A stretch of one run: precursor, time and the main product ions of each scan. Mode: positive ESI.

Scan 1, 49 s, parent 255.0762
-----
1) 56.9980	100
2) 68.9830	97
3) 70.9940	65
4) 81.0720	22
5) 83.0050	42
6) 95.0831	49
7) 97.0230	38
8) 99.0320	72
9) 106.9440	39
10) 109.0770	25
11) 111.0191	36
12) 114.0450	75
13) 120.9971	52
14) 124.9951	29
15) 135.1540	39
16) 137.1421	25
17) 142.0281	65
18) 159.1781	27
19) 195.1571	31
20) 199.0110	30
21) 219.0860	31
22) 236.8710	23
-----

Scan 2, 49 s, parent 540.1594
-----
1) 164.0581	25
2) 168.9800	23
3) 222.9810	26
4) 225.1170	24
5) 284.0130	46
6) 298.9741	41
7) 300.1480	52
8) 300.9310	35
9) 301.2870	61
10) 301.8510	100
11) 302.8300	39
12) 303.1660	23
13) 320.9710	24
14) 348.9901	31
15) 377.6610	27
16) 418.0441	25
17) 418.7691	74
18) 419.1150	53
19) 444.0691	22
20) 494.1550	24
21) 503.9750	22
22) 507.1200	22
-----

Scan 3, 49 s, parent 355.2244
-----
1) 57.0300	4
2) 67.0930	3
3) 71.0570	3
4) 72.9820	58
5) 74.9410	2
6) 84.9380	3
7) 87.0870	3
8) 91.0161	61
9) 95.0910	4
10) 98.9770	3
11) 175.0491	2
12) 268.8980	16
13) 284.9650	100
14) 286.8710	2
15) 302.9241	2
16) 339.0000	4
-----

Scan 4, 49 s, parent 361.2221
-----
1) 56.9390	58
2) 71.0630	14
3) 98.9680	80
4) 99.9621	31
5) 100.9620	13
6) 108.9330	17
7) 125.0650	18
8) 129.0120	100
9) 134.9440	18
10) 164.0451	19
11) 167.0130	14
12) 177.1070	14
13) 217.1921	21
14) 219.0440	20
15) 220.9590	16
16) 233.0531	21
17) 289.2540	16
18) 321.8800	13
19) 333.2151	18
20) 343.0440	23
21) 359.3551	14
22) 361.2211	66
-----

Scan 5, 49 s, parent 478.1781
-----
1) 149.0400	49
2) 150.9521	17
3) 167.0341	27
4) 221.0051	51
5) 222.0900	23
6) 223.1040	41
7) 224.9530	57
8) 226.0210	31
9) 227.0281	46
10) 239.0220	48
11) 240.0840	26
12) 241.0240	44
13) 283.1040	14
14) 295.1170	42
15) 296.1210	18
16) 297.0660	44
17) 298.9871	30
18) 299.8850	23
19) 300.9520	84
20) 369.0370	17
21) 370.2541	15
22) 371.0781	100
-----

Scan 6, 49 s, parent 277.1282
-----
1) 59.9901	100
2) 71.9430	19
3) 97.1200	12
4) 101.0070	19
5) 137.1021	16
6) 138.1681	30
7) 157.1621	15
8) 158.1750	36
9) 159.0070	22
10) 162.9380	12
11) 190.9360	12
12) 192.2430	22
13) 201.1590	12
14) 203.1950	16
15) 217.9410	24
16) 220.0750	13
17) 222.1581	21
18) 235.0350	12
19) 235.9521	77
20) 236.2570	68
21) 250.0720	12
22) 260.1920	42
-----

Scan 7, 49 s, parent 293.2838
-----
1) 54.9250	4
2) 56.9730	12
3) 58.9560	16
4) 68.9630	4
5) 81.0730	6
6) 82.9430	4
7) 85.0811	7
8) 95.0200	5
9) 97.0630	5
10) 101.0670	100
11) 109.1101	7
12) 132.9970	4
13) 135.0921	4
14) 138.9900	5
15) 145.1001	3
16) 149.0420	19
17) 157.0681	4
18) 159.1380	4
19) 209.0031	5
20) 215.1961	6
21) 221.9561	4
22) 274.8640	4
-----

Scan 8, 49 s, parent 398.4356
-----
1) 56.9520	100
2) 69.0010	17
3) 71.0601	61
4) 83.1141	30
5) 86.9590	42
6) 99.0770	36
7) 116.8660	19
8) 131.0760	55
9) 164.0200	20
10) 165.0101	39
11) 189.1450	24
12) 195.0961	25
13) 216.7910	19
14) 279.9740	16
15) 281.1631	35
16) 307.0871	23
17) 319.3581	21
18) 333.2340	17
19) 335.2010	19
20) 345.1380	26
21) 380.0571	45
22) 389.0040	34
-----

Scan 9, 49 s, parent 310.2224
-----
1) 56.9730	14
2) 73.0390	16
3) 73.8951	8
4) 85.1221	7
5) 90.9970	16
6) 92.0890	8
7) 95.1190	4
8) 132.9760	6
9) 165.8591	7
10) 173.0770	4
11) 183.0160	7
12) 193.2370	6
13) 221.0251	39
14) 222.0680	58
15) 225.0040	29
16) 225.9950	33
17) 227.0881	6
18) 227.8030	5
19) 239.0050	24
20) 240.1160	100
21) 243.8370	4
22) 271.9901	4
-----

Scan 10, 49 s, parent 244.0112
-----
1) 54.9800	71
2) 57.0061	3
3) 57.9680	3
4) 69.0300	4
5) 73.0420	29
6) 83.0461	100
7) 84.9420	8
8) 97.1040	5
9) 102.9460	4
10) 107.0831	4
11) 111.9720	11
12) 115.9441	3
13) 121.0430	5
14) 129.9460	6
15) 131.9740	5
16) 141.0140	3
17) 157.8420	8
18) 159.9391	37
19) 169.8831	3
20) 188.1180	4
21) 216.0600	17
22) 226.2500	10
-----

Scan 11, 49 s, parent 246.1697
-----
1) 54.9250	21
2) 58.0320	7
3) 69.0270	55
4) 83.0590	15
5) 93.9991	8
6) 101.0630	13
7) 109.0980	8
8) 111.0940	21
9) 112.1541	10
10) 113.8931	15
11) 115.0530	100
12) 141.1460	6
13) 141.9460	6
14) 161.9530	48
15) 162.9530	7
16) 164.0490	11
17) 168.9970	11
18) 172.0061	10
19) 175.1050	8
20) 217.8790	11
21) 229.1410	9
22) 246.1730	58
-----

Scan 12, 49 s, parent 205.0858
-----
1) 41.9370	11
2) 56.9820	13
3) 59.0120	9
4) 69.0340	13
5) 78.9661	10
6) 83.0560	53
7) 100.1220	42
8) 105.9551	20
9) 114.9291	13
10) 116.0760	10
11) 122.1470	29
12) 124.0650	10
13) 136.0710	24
14) 143.0470	15
15) 143.9061	9
16) 148.9370	33
17) 150.0550	100
18) 159.9880	43
19) 177.9591	46
20) 188.0220	60
21) 188.7950	19
22) 196.1151	15
-----

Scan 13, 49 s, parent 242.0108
-----
1) 54.9990	42
2) 56.9781	55
3) 69.0250	37
4) 81.0931	31
5) 83.0371	27
6) 85.9840	100
7) 87.9390	89
8) 111.1350	23
9) 114.0171	54
10) 126.0581	40
11) 155.0601	37
12) 157.0650	26
13) 157.9980	88
14) 160.0940	51
15) 165.1531	22
16) 169.0601	21
17) 175.9180	79
18) 199.9730	36
19) 214.1150	69
20) 215.9410	99
21) 224.1770	24
22) 225.1680	26
-----

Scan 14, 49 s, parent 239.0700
-----
1) 56.9190	29
2) 58.9290	18
3) 69.0551	13
4) 73.0010	34
5) 79.0400	11
6) 83.0670	16
7) 85.0031	12
8) 89.1240	56
9) 91.0920	66
10) 95.0160	16
11) 97.1210	15
12) 105.0011	55
13) 109.0010	18
14) 111.1071	10
15) 118.9960	10
16) 121.0941	11
17) 123.0850	36
18) 132.9360	12
19) 163.0990	13
20) 165.0800	14
21) 203.0080	14
22) 221.1240	100
-----

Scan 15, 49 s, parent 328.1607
-----
1) 56.9490	6
2) 71.0870	3
3) 72.9470	4
4) 83.0270	3
5) 97.1250	3
6) 98.8931	26
7) 125.0251	3
8) 149.0691	3
9) 153.1200	6
10) 154.0190	6
11) 158.8601	3
12) 184.9600	3
13) 221.0591	83
14) 224.9540	30
15) 227.1011	6
16) 233.0591	3
17) 234.0860	8
18) 239.0710	100
19) 240.8950	4
20) 252.0910	3
21) 283.1151	4
22) 309.8990	5
-----

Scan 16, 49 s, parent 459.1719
-----
1) 73.0040	34
2) 74.0750	10
3) 91.0510	19
4) 148.8940	51
5) 150.0360	32
6) 166.8680	33
7) 167.8350	20
8) 221.0720	46
9) 221.9750	39
10) 224.9930	100
11) 225.9991	42
12) 226.8750	18
13) 239.0081	69
14) 239.8400	29
15) 240.1690	26
16) 280.9921	13
17) 282.3140	15
18) 284.0451	10
19) 296.3060	13
20) 299.1030	45
21) 300.1590	63
22) 339.9110	11
-----

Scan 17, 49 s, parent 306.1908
-----
1) 57.0630	5
2) 58.9000	5
3) 73.0060	22
4) 87.9770	15
5) 99.0400	100
6) 108.9270	13
7) 113.0811	7
8) 122.1580	6
9) 133.0600	8
10) 136.0880	5
11) 145.1380	7
12) 150.1690	12
13) 160.8270	6
14) 164.0350	15
15) 165.0641	11
16) 198.0700	6
17) 216.1270	8
18) 229.2250	7
19) 243.0431	5
20) 245.9650	5
21) 288.0440	8
22) 306.1950	51
-----

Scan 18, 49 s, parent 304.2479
-----
1) 56.9060	2
2) 69.0610	41
3) 71.0261	3
4) 73.0700	2
5) 80.9540	3
6) 82.8890	3
7) 95.0491	2
8) 98.9940	11
9) 108.9611	2
10) 111.0851	100
11) 113.1070	16
12) 135.0821	2
13) 171.1740	2
14) 198.9441	4
15) 215.1160	4
16) 217.2180	2
17) 241.0350	2
18) 251.1371	3
19) 269.1671	3
20) 286.1450	2
-----

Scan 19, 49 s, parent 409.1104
-----
1) 68.9530	3
2) 83.0400	2
3) 229.0341	100
4) 270.8711	38
5) 271.1901	40
6) 318.9151	2
7) 347.8760	2
8) 348.9380	5
9) 391.2661	3
10) 404.9651	2
-----

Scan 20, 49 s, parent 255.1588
-----
1) 54.9600	41
2) 57.0071	100
3) 69.0140	74
4) 71.0530	39
5) 80.9531	23
6) 83.0611	38
7) 85.0790	37
8) 95.0991	24
9) 97.1310	44
10) 98.9850	23
11) 107.1120	23
12) 109.0980	38
13) 123.0550	20
14) 135.0871	24
15) 142.0220	42
16) 149.0390	34
17) 181.1310	31
18) 195.1610	26
19) 199.0460	26
20) 218.8750	21
21) 236.9700	36
22) 237.2890	27
-----

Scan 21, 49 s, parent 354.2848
-----
1) 57.0041	36
2) 58.9560	100
3) 71.0100	27
4) 86.9370	87
5) 99.0830	16
6) 101.0100	46
7) 103.0910	48
8) 110.1240	14
9) 131.8911	16
10) 153.0040	12
11) 162.0140	12
12) 175.0331	11
13) 213.0401	12
14) 225.0901	28
15) 246.9561	15
16) 268.2861	13
17) 272.2211	13
18) 282.8371	15
19) 291.2040	19
20) 294.1400	20
21) 336.2570	13
22) 337.2901	12
-----

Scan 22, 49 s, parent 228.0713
-----
1) 54.9771	100
2) 55.9390	30
3) 56.9201	20
4) 59.9200	17
5) 66.9761	4
6) 69.0740	5
7) 72.9360	31
8) 73.8830	6
9) 80.9970	10
10) 84.0680	32
11) 88.0381	17
12) 90.9960	5
13) 95.1180	9
14) 104.9010	6
15) 107.0921	4
16) 108.9751	6
17) 114.9350	3
18) 154.0931	7
19) 182.0031	4
20) 199.8800	3
21) 200.2560	6
22) 210.1030	10
-----

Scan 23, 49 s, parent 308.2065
-----
1) 56.9680	19
2) 58.9330	22
3) 73.0110	14
4) 80.9730	8
5) 90.9120	5
6) 97.0161	18
7) 100.1060	12
8) 101.1350	100
9) 115.0780	14
10) 120.9930	22
11) 122.0651	6
12) 128.8561	5
13) 159.0480	8
14) 167.1300	13
15) 212.9751	7
16) 231.1941	8
17) 232.1821	6
18) 245.3091	5
19) 249.2230	21
20) 272.9440	8
21) 290.2991	18
22) 291.0310	7
-----

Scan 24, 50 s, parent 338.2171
-----
1) 56.8990	14
2) 58.9650	12
3) 69.0000	7
4) 85.1220	21
5) 86.9601	12
6) 98.8720	13
7) 101.0360	100
8) 117.0411	9
9) 171.0890	9
10) 173.0840	7
11) 196.9750	6
12) 203.1761	10
13) 207.1630	13
14) 210.9571	10
15) 233.0201	8
16) 245.0860	7
17) 255.0161	6
18) 264.8140	7
19) 280.0510	11
20) 296.1980	13
21) 320.0851	31
22) 336.6710	7
-----

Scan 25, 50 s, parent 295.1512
-----
1) 56.9950	3
2) 73.0110	13
3) 91.0191	32
4) 221.1520	2
5) 225.0110	100
6) 226.9581	15
-----

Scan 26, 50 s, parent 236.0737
-----
1) 56.9990	30
2) 59.0080	33
3) 69.0010	14
4) 72.8960	12
5) 86.9980	32
6) 95.1030	26
7) 97.0331	12
8) 109.9560	11
9) 122.0831	83
10) 134.9680	13
11) 142.9521	22
12) 150.0661	11
13) 153.9851	23
14) 164.0210	100
15) 178.0710	12
16) 181.2061	10
17) 182.1080	53
18) 192.2341	11
19) 202.1891	17
20) 210.0220	32
21) 220.2130	11
22) 221.0311	37
-----

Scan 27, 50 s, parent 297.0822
-----
1) 56.9280	62
2) 58.9141	18
3) 68.9290	22
4) 72.9550	37
5) 83.9090	35
6) 85.0691	26
7) 86.9990	75
8) 91.0020	44
9) 97.9090	24
10) 99.0880	49
11) 137.1811	32
12) 138.9681	31
13) 147.1430	25
14) 154.1070	18
15) 181.1180	19
16) 224.9551	43
17) 225.9900	100
18) 227.0521	49
19) 228.0760	79
20) 270.1190	28
21) 281.9890	23
22) 283.9710	39
-----

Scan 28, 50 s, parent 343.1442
-----
1) 56.9650	13
2) 64.9390	6
3) 69.0150	13
4) 73.0370	48
5) 74.9070	24
6) 91.0100	54
7) 93.0250	7
8) 99.0230	11
9) 100.8841	20
10) 105.0860	55
11) 108.9590	8
12) 135.1030	4
13) 163.0940	100
14) 189.1830	5
15) 201.9000	19
16) 215.9200	7
17) 224.0971	7
18) 240.1091	6
19) 269.0020	6
20) 284.8811	7
21) 325.9140	8
22) 327.1490	38
-----

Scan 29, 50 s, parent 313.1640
-----
1) 54.9061	56
2) 56.9151	4
3) 81.0281	32
4) 91.0461	100
5) 92.0660	66
6) 99.1031	10
7) 149.0030	49
8) 149.9261	36
9) 153.0820	4
10) 224.0280	2
11) 225.0161	71
12) 225.9910	4
-----

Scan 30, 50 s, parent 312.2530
-----
1) 57.0430	18
2) 68.9670	4
3) 72.9830	15
4) 74.0080	6
5) 91.0140	16
6) 92.0501	9
7) 100.9250	4
8) 103.1070	5
9) 164.0730	5
10) 183.0570	8
11) 220.9970	34
12) 222.0011	53
13) 224.7770	8
14) 225.0890	15
15) 225.8750	11
16) 226.2090	19
17) 227.0180	6
18) 227.9600	6
19) 239.0700	34
20) 239.9940	100
21) 240.9841	4
22) 249.1930	5
-----

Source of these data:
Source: Homo sapiens
Acquired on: Orbitrap Eclipse
Method: MS/MS in quadrupole linear ion trap
Material: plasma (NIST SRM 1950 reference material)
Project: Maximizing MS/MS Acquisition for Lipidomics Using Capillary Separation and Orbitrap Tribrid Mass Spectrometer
